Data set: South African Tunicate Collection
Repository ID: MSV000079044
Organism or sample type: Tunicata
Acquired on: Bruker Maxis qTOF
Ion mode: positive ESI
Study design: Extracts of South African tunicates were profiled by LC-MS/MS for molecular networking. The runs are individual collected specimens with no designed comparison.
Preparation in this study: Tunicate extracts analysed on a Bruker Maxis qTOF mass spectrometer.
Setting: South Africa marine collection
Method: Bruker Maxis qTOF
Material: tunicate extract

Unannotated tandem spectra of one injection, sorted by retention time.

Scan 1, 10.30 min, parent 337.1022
```text
167.9922  8
249.1488  10
277.1473  7
278.2102  5
318.8843  7
319.2893  5
335.1816  10
335.2596  12
335.2971  9
337.1057  100
```

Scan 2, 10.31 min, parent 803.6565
```text
168.0802  23
184.0731  100
185.0753  11
282.2896  8
333.1634  7
477.3155  18
478.3270  13
494.3071  4
563.3562  5
615.5687  6
616.6003  5
619.6029  5
646.4468  5
800.6483  7
803.6597  25
```

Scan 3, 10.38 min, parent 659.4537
```text
223.1476  5
269.1498  12
270.1487  6
287.1365  5
292.1489  6
333.1458  8
334.1201  7
353.2036  10
363.2610  5
375.1936  5
381.2841  6
417.2704  14
418.2645  4
435.2126  5
446.2748  9
465.3352  8
472.3534  7
477.3223  5
487.3068  6
488.3263  8
547.3370  9
599.4261  9
657.3697  9
659.4600  100
```

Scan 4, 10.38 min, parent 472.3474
```text
97.0655  8
107.0520  6
125.0595  20
135.0426  19
136.0429  5
153.0549  41
171.0645  100
172.0659  7
173.0734  6
189.0792  4
250.1052  7
253.0702  4
255.2600  4
271.1607  4
283.1926  23
284.1921  4
305.1781  6
365.1968  4
395.3100  7
396.3375  4
397.3182  4
413.2705  5
```

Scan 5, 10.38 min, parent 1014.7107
```text
236.1268  2
237.1208  2
252.1225  3
254.1351  2
388.2473  2
448.2716  7
474.3554  2
475.3957  3
477.3155  17
478.3209  7
479.3322  3
498.3502  2
555.4250  3
556.4301  2
558.3774  10
559.3879  5
559.5144  6
560.3915  100
560.5157  3
561.3944  35
561.4844  2
562.4014  11
563.3583  9
563.5372  2
564.3594  2
659.4443  3
```

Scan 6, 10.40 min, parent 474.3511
```text
64.9664  4
125.0592  13
135.0455  12
153.0545  42
154.0585  5
156.0694  3
171.0659  21
172.0675  6
181.0129  3
181.1226  3
193.0568  3
283.1950  6
305.1710  5
362.2278  12
365.1940  4
414.2754  2
417.2932  7
472.2022  2
472.3431  8
474.3573  100
```

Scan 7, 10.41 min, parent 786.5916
```text
48.9929  6
122.1072  6
124.9975  5
146.9787  4
166.0623  4
168.0765  15
184.0745  100
185.0766  5
323.1473  4
333.1663  18
335.1705  7
336.2975  6
337.1044  22
371.1593  6
393.2995  4
413.2730  4
418.2982  4
421.3179  4
474.3532  25
475.3610  19
476.3632  4
477.3177  21
478.3216  8
478.4550  6
479.3174  5
504.3539  9
507.3687  6
724.4998  7
782.6008  5
783.1942  5
783.5075  4
783.6016  6
786.6028  33
```

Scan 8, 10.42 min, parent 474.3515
```text
125.0608  4
127.0743  2
135.0452  1
151.0759  1
153.0530  7
154.0576  2
171.0638  9
172.0729  1
197.0815  1
201.0793  2
213.0820  2
215.0860  2
223.2079  4
233.0824  2
249.0641  2
250.1014  2
253.0695  3
283.1854  1
301.2600  2
305.1304  2
305.1750  2
362.2310  4
363.2360  3
365.1933  2
413.2606  2
417.2475  2
417.2948  1
455.3583  2
459.3759  2
471.3524  2
472.3475  4
474.3565  100
```

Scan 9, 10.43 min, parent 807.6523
```text
104.1106  4
124.9976  9
168.0790  13
184.0728  64
196.0738  3
301.1390  13
302.1270  4
302.1504  10
336.1736  5
337.1083  6
338.1175  4
346.0837  5
388.2488  7
413.2653  100
413.3434  4
414.2711  52
415.2742  22
417.3308  3
422.3386  4
476.3797  4
495.3032  3
626.5266  3
803.6669  5
804.6505  13
805.6176  5
805.6747  14
807.6592  38
```

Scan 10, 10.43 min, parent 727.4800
```text
102.9432  5
184.0701  6
244.2163  4
258.1550  5
259.1241  5
277.1512  3
301.1495  9
321.2115  3
322.1689  4
330.1296  5
333.1661  14
334.1726  15
334.2095  3
335.1298  3
335.1831  8
337.1049  100
337.2621  6
338.1075  38
339.1100  11
343.1959  4
361.2160  7
379.2273  3
388.2491  6
413.2648  22
414.2650  15
421.2368  6
429.3023  6
474.3556  6
475.3563  5
587.5347  4
685.4256  4
724.5234  3
725.4658  5
727.4841  26
```

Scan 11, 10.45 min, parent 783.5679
```text
168.0793  2
184.0731  21
301.1396  7
302.1479  3
391.2816  9
392.2839  5
393.2973  100
394.3005  21
395.3087  4
413.2657  54
414.2684  16
415.2741  3
474.3508  4
783.5690  5
```

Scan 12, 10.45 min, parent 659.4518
```text
97.0300  22
147.0848  22
200.1357  31
219.9806  22
228.1384  42
229.1283  37
230.1301  30
231.1635  25
238.1204  24
246.1475  100
256.1336  34
267.1209  33
271.1885  43
274.1423  63
292.1520  68
293.1591  31
301.1446  28
310.1612  38
314.1326  25
354.1660  22
374.1573  46
381.2654  25
413.2655  87
426.2741  54
446.2621  22
486.2834  71
487.2903  28
527.3710  22
538.3918  28
540.3904  30
546.3070  28
547.3154  33
577.4456  31
598.3993  71
599.4014  26
599.4347  28
```

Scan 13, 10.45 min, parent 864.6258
```text
184.0712  3
342.0107  2
361.2115  2
362.2342  7
363.2359  2
393.3012  4
394.2948  2
413.2667  10
414.2710  4
415.2676  3
471.2274  3
472.3391  9
473.2234  2
473.3346  6
474.3555  100
475.3571  33
476.3574  12
477.3193  30
478.3212  8
479.3289  2
495.3054  4
496.2989  3
862.6301  2
```

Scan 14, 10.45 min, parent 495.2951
```text
97.0626  100
493.2335  86
```

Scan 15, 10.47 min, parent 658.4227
```text
189.7945  2
201.1270  4
203.1427  3
219.1376  4
228.1407  6
229.1221  3
230.1516  3
246.1500  14
247.1291  4
256.1315  6
265.1447  3
266.2431  3
271.1856  4
274.1442  15
275.1487  3
292.1543  11
310.1651  9
314.1411  3
317.1634  3
343.1855  4
351.2233  2
353.2035  3
374.1570  5
413.2642  7
426.2585  5
465.3370  3
486.2807  12
487.2798  5
538.3828  4
546.3036  7
546.3679  2
547.3049  4
598.4045  12
599.4164  6
655.4689  2
658.4281  100
```

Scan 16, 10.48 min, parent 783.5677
```text
171.0051  3
184.0738  14
189.0139  3
279.1534  2
301.1404  13
302.1473  3
391.2820  65
392.2846  20
393.2980  62
394.3011  15
395.3053  3
413.2668  100
414.2686  29
415.2718  6
```

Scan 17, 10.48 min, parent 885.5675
```text
184.0758  5
301.1447  5
412.7756  4
413.2653  42
414.2734  11
415.2701  4
475.3365  3
491.3224  4
493.2798  5
495.1352  3
495.2994  100
496.3022  38
496.3908  5
497.3024  10
513.3177  3
572.3916  4
573.3864  4
885.5748  12
```

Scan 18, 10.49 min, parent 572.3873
```text
121.0643  1
174.1226  2
175.1150  3
182.1935  2
193.1207  3
202.1219  17
203.1289  3
216.1017  3
220.1332  3
221.1370  3
230.1198  5
248.1299  6
249.1332  2
266.1379  5
267.1020  2
267.1430  2
288.1190  3
289.1264  1
292.1527  1
309.3359  2
317.1765  2
330.1310  1
348.1439  3
349.1585  1
400.2453  8
401.2514  4
413.2665  2
427.3161  1
460.2668  8
512.3729  5
513.3754  3
569.4238  1
572.3932  100
```

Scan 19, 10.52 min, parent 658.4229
```text
145.0610  3
149.0669  3
150.1300  3
173.0576  4
196.1121  3
201.0869  3
201.1241  8
219.1384  4
228.1391  21
229.1437  3
246.1474  15
247.1307  7
256.1323  6
265.1395  4
274.1419  10
292.1524  16
293.1551  4
310.1666  8
311.1689  3
315.1357  4
318.1721  3
335.1638  3
391.2859  4
426.2566  4
434.1802  4
486.2837  10
487.2784  5
491.4179  3
538.3806  8
539.3844  9
546.3040  5
559.8496  3
598.4037  14
599.4091  8
655.4584  4
658.4299  100
```

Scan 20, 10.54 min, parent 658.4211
```text
99.0420  6
127.1516  6
145.0614  5
150.1329  4
190.1098  6
200.1433  13
201.1346  4
219.1412  5
228.1362  15
246.1485  24
247.1418  5
256.1303  12
265.1460  6
274.1444  21
289.1914  7
292.1570  26
293.1612  4
306.2061  4
314.1344  4
334.1601  4
362.2292  6
374.1624  6
391.2780  6
392.2846  4
426.2630  8
486.2775  8
486.3528  8
538.4014  6
546.3058  12
547.2947  5
572.3965  6
598.4005  14
599.4175  19
655.4540  5
656.4705  5
658.4279  100
```

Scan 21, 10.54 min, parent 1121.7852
```text
248.1233  4
462.2102  3
547.2731  3
561.4802  5
563.5052  4
572.3917  100
572.8381  4
573.3939  37
574.3978  14
575.3913  3
576.4451  3
577.3669  4
578.3870  2
658.4278  4
659.4496  3
660.4352  3
```

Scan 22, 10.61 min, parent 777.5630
```text
168.0803  8
184.0733  39
366.3025  5
381.2862  5
391.2115  6
391.2888  4
413.2713  7
486.3527  7
487.3401  7
491.3175  4
577.5280  6
586.3833  4
589.5570  5
590.5665  7
591.5599  4
592.5690  13
773.6278  6
774.4868  6
774.6027  4
775.5599  5
775.6340  8
777.5672  100
```

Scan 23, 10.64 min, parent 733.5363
```text
115.0874  4
184.0739  40
233.1666  6
339.2869  4
375.3092  6
381.2851  4
393.3206  6
415.2105  5
591.5304  5
597.3903  6
729.5803  7
730.5426  4
733.5417  100
```

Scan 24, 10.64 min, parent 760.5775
```text
135.1150  6
136.1178  6
184.0741  100
185.0730  7
212.0627  6
219.0995  4
246.1469  5
259.0963  8
263.0918  4
265.1028  4
270.1478  4
283.1164  7
293.1665  7
337.1042  8
337.1627  6
365.1395  3
418.2307  4
427.2662  4
436.1868  5
472.2958  4
577.5461  8
578.5530  9
579.5535  5
619.5878  4
631.3680  4
663.5243  5
700.4801  6
743.4657  4
756.6494  5
757.4835  7
757.5714  4
757.7472  7
758.4800  9
758.5404  9
758.6056  4
760.5787  32
```

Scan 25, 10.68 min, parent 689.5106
```text
184.0729  8
289.2222  5
297.2404  5
305.1532  6
333.1691  4
360.3736  5
381.2924  4
549.4813  5
611.4690  4
668.4969  4
686.4386  4
687.4620  4
689.5159  100
```

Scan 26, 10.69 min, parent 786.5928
```text
135.1199  8
168.0844  7
184.0751  100
185.0753  5
287.1324  10
337.1009  7
340.1498  9
365.1501  8
606.5465  5
606.5895  9
643.5521  5
783.5929  7
784.5878  8
784.7608  5
```

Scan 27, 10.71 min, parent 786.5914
```text
116.0956  6
125.0001  8
146.9816  5
150.0619  7
168.0774  8
184.0746  100
278.1168  5
353.3040  4
605.5829  5
617.5440  5
725.4686  4
782.5923  4
783.5107  4
783.6440  13
784.0192  8
786.5962  25
```

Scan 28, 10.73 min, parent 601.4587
```text
304.1664  5
322.1656  14
365.1395  3
434.2928  3
599.4182  7
601.4659  100
```

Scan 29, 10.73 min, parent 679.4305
```text
165.0951  8
173.1059  8
175.0733  8
191.0675  11
193.0928  6
194.0941  6
219.0698  7
221.0797  5
237.0747  15
239.0924  16
240.1012  8
261.0799  6
279.0895  12
293.1743  5
337.0952  5
339.3495  6
364.1084  8
365.1438  7
505.2831  9
509.3039  5
567.3134  13
617.4060  9
618.4078  6
620.4544  9
677.4258  81
677.4933  100
679.4387  63
```

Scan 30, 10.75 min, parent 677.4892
```text
116.0719  5
163.0806  4
186.0850  4
191.0749  4
193.0859  7
193.1186  5
211.0958  4
215.0670  6
221.0798  5
234.0949  4
237.0719  6
237.1106  5
238.0756  4
239.0921  17
261.0773  7
279.0870  7
289.1429  4
294.1522  4
335.2097  4
337.1054  8
354.2561  5
365.1366  3
421.2570  5
495.2720  5
507.3034  3
618.4116  4
674.4583  14
675.4572  7
677.4955  100
```

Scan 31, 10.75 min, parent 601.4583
```text
193.0550  10
228.1644  8
276.1646  5
291.1886  6
322.1662  16
333.1561  9
421.2570  5
422.2582  6
546.4218  5
599.2911  5
599.4540  7
599.5083  6
601.4642  100
```

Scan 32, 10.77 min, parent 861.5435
```text
149.0576  11
163.1120  24
164.1160  10
184.0741  15
219.1723  18
360.1805  25
365.1937  20
415.1730  100
416.1786  40
471.2361  84
472.2344  28
527.2983  97
528.3015  40
529.3073  10
563.2231  22
581.2473  13
582.2383  13
583.2392  9
583.3613  14
619.2850  23
620.2887  13
637.2953  44
638.2943  17
675.3491  13
676.3520  14
693.3589  67
694.3637  40
695.3685  11
731.4177  23
749.4252  47
750.4226  24
751.4182  17
800.5131  10
800.5681  9
858.5306  12
861.5557  38
```

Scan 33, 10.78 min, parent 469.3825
```text
467.3386  2
467.3851  3
467.5350  2
469.3844  100
```

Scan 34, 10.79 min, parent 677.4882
```text
147.0831  2
156.0331  2
193.0819  2
215.0849  2
237.0777  3
239.0955  5
249.1811  3
259.1151  2
294.1326  2
295.1381  2
335.2179  3
361.2274  4
391.2778  4
422.2724  2
477.3087  3
495.2650  3
618.4012  2
619.4105  3
655.8040  3
673.5270  2
674.4537  9
674.5799  3
675.4570  9
677.4920  100
```

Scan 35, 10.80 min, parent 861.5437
```text
107.0486  7
149.0594  10
163.1118  22
205.1243  9
219.1774  27
267.1232  12
365.1902  11
415.1751  100
416.1783  25
471.2359  91
472.2415  22
527.2978  85
528.3016  47
529.3082  11
563.2249  15
581.2350  12
582.2382  9
583.3629  10
619.2903  14
620.2884  8
637.2971  27
675.3469  27
676.3568  11
693.3608  66
694.3635  38
695.3674  12
731.4097  21
732.4128  19
733.4290  7
749.4216  60
750.4252  32
751.4324  10
788.4795  8
843.5349  7
858.5217  9
861.5463  14
```

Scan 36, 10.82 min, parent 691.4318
```text
147.0830  2
177.0930  3
205.0860  12
206.0876  4
207.1006  3
223.0955  10
233.0804  9
234.0854  3
251.0924  31
252.0936  6
269.0985  6
307.1575  3
308.1490  3
317.1748  3
325.1643  3
337.1125  3
408.1819  2
450.2925  2
460.2755  2
467.1985  2
480.3538  2
519.2924  6
520.3015  4
521.2988  2
549.4891  4
550.4785  3
571.3895  2
577.3464  2
579.3152  5
580.3177  4
631.4206  7
632.4196  4
633.4282  2
688.4760  9
689.4769  9
691.4391  100
```

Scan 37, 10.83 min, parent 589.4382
```text
127.0362  3
137.0708  3
149.0602  5
153.0567  3
156.0816  4
167.0716  5
177.0516  5
193.0473  3
207.0634  2
211.0604  4
213.0745  10
269.1396  3
285.1252  3
307.1205  4
309.1294  4
310.3101  4
367.1311  6
377.2003  2
379.2028  3
399.2764  3
405.1762  2
423.1913  3
455.3480  3
463.2962  3
477.3144  2
479.2574  5
479.2995  3
480.2709  4
481.2693  4
533.3811  3
586.4042  4
587.5433  4
589.4438  100
```

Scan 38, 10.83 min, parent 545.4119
```text
111.0427  5
186.1218  5
247.1733  5
320.1751  4
350.8349  4
419.2772  7
543.3652  7
545.4177  100
```

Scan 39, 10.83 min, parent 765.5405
```text
184.0740  16
185.0782  12
204.0811  5
254.1604  4
413.2666  6
425.3661  6
496.3112  6
509.3757  4
601.4285  4
692.5165  4
695.5192  6
761.4703  8
761.5903  6
762.5872  6
762.6317  4
763.5867  4
765.5477  100
```

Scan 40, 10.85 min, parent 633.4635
```text
155.0719  4
156.0728  2
199.0862  1
200.1043  1
217.0645  2
230.1138  1
243.1202  1
259.1161  1
287.1525  1
319.2601  1
329.2833  2
337.1107  1
339.2974  1
381.1823  1
421.2190  2
501.4193  2
506.7643  2
507.3224  1
553.4031  2
629.5422  1
631.4282  3
631.5196  1
631.9337  1
633.4691  100
```
